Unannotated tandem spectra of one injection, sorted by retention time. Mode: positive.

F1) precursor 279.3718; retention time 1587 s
{121.1482: 47 / 131.0857: 11 / 149.1554: 458 / 193.8978: 13 / 201.1070: 141 / 205.1721: 139 / 219.1345: 1000 / 223.1789: 13 / 235.1172: 12}

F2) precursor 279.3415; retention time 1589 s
{149.1573: 596 / 167.0920: 41 / 175.1476: 11 / 193.9607: 23 / 201.0593: 197 / 204.8861: 38 / 205.1098: 95 / 208.2416: 21 / 219.1162: 1000 / 225.9600: 12 / 229.1482: 20 / 233.1167: 28 / 237.0860: 11 / 243.2731: 28 / 255.9287: 16 / 261.2007: 34}

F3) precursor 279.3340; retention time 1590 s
{149.1291: 388 / 191.0858: 13 / 201.1700: 125 / 205.1560: 167 / 212.0232: 34 / 215.1850: 59 / 217.1164: 13 / 219.1289: 1000 / 220.9920: 16 / 223.1483: 17 / 263.1795: 24}

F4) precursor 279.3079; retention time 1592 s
{145.1794: 32 / 149.1186: 432 / 167.1511: 10 / 190.9921: 18 / 201.1562: 110 / 205.1507: 197 / 207.2106: 19 / 219.1264: 1000 / 237.9917: 14 / 261.1993: 35 / 263.2097: 11}

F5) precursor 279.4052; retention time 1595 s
{131.1481: 18 / 132.1479: 45 / 149.1057: 476 / 167.0541: 25 / 169.1373: 58 / 191.2423: 35 / 201.0827: 217 / 205.1396: 221 / 219.1675: 1000 / 223.2414: 14 / 243.0221: 13 / 261.1884: 29}

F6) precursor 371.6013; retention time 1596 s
{129.1362: 1000 / 147.1529: 485 / 234.9295: 18 / 240.8482: 70 / 241.2408: 113 / 258.9306: 15 / 259.2411: 510 / 265.2104: 21 / 303.2733: 13 / 303.9913: 12 / 343.8807: 14 / 353.9608: 16 / 354.2870: 36 / 355.1616: 98}

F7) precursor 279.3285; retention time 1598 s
{149.0931: 683 / 167.8356: 42 / 173.1643: 24 / 197.1795: 50 / 201.0997: 179 / 205.0742: 450 / 211.2419: 20 / 219.1106: 1000 / 237.0548: 28 / 242.8045: 16 / 243.2093: 81 / 250.2728: 21 / 251.1484: 24 / 258.1173: 65 / 261.1243: 30}

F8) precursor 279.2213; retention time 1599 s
{133.1163: 30 / 149.1079: 721 / 167.0233: 38 / 191.1171: 67 / 194.0545: 24 / 201.1412: 154 / 205.0961: 263 / 206.2110: 25 / 219.1346: 1000 / 223.1814: 17 / 233.1171: 21 / 237.9913: 20 / 243.1792: 25}

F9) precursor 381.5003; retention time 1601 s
{141.0717: 82 / 157.1300: 54 / 159.2062: 52 / 161.1365: 52 / 163.2052: 121 / 166.1700: 54 / 169.1699: 96 / 171.1796: 56 / 173.2104: 52 / 179.1512: 63 / 181.1850: 204 / 187.1737: 165 / 197.1491: 297 / 199.1734: 109 / 201.1064: 219 / 203.1718: 42 / 205.1225: 102 / 215.1538: 420 / 219.0698: 79 / 225.1975: 249 / 231.1794: 33 / 233.1776: 157 / 243.1832: 1000 / 261.2029: 479 / 275.2247: 276 / 279.2007: 111 / 293.2375: 101 / 335.1476: 41}

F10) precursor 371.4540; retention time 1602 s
{129.1550: 1000 / 147.1835: 471 / 195.2427: 24 / 241.2975: 96 / 259.2622: 229 / 265.0544: 17 / 279.1177: 40 / 284.9296: 23 / 302.9294: 27 / 324.8672: 10 / 325.3667: 10 / 347.8044: 14 / 355.1374: 54}

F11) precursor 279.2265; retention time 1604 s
{146.1795: 26 / 149.1036: 743 / 167.1481: 48 / 191.1170: 23 / 197.2066: 59 / 201.1487: 105 / 205.1407: 242 / 210.8979: 18 / 215.1172: 32 / 219.1514: 1000 / 223.1844: 41 / 225.2734: 50 / 232.9742: 48 / 235.2108: 16 / 243.2203: 85 / 256.0859: 15 / 261.1690: 48 / 261.3256: 15}

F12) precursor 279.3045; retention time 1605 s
{149.0898: 394 / 167.0856: 29 / 187.1346: 30 / 193.0546: 19 / 197.1170: 18 / 201.1354: 106 / 205.1254: 202 / 219.1049: 1000 / 243.2424: 61 / 250.9610: 39 / 261.1796: 51 / 263.1485: 15}

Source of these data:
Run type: blank
Method: positive mode, ion trap
Study: C.lacinia e T. diversifolia
Repository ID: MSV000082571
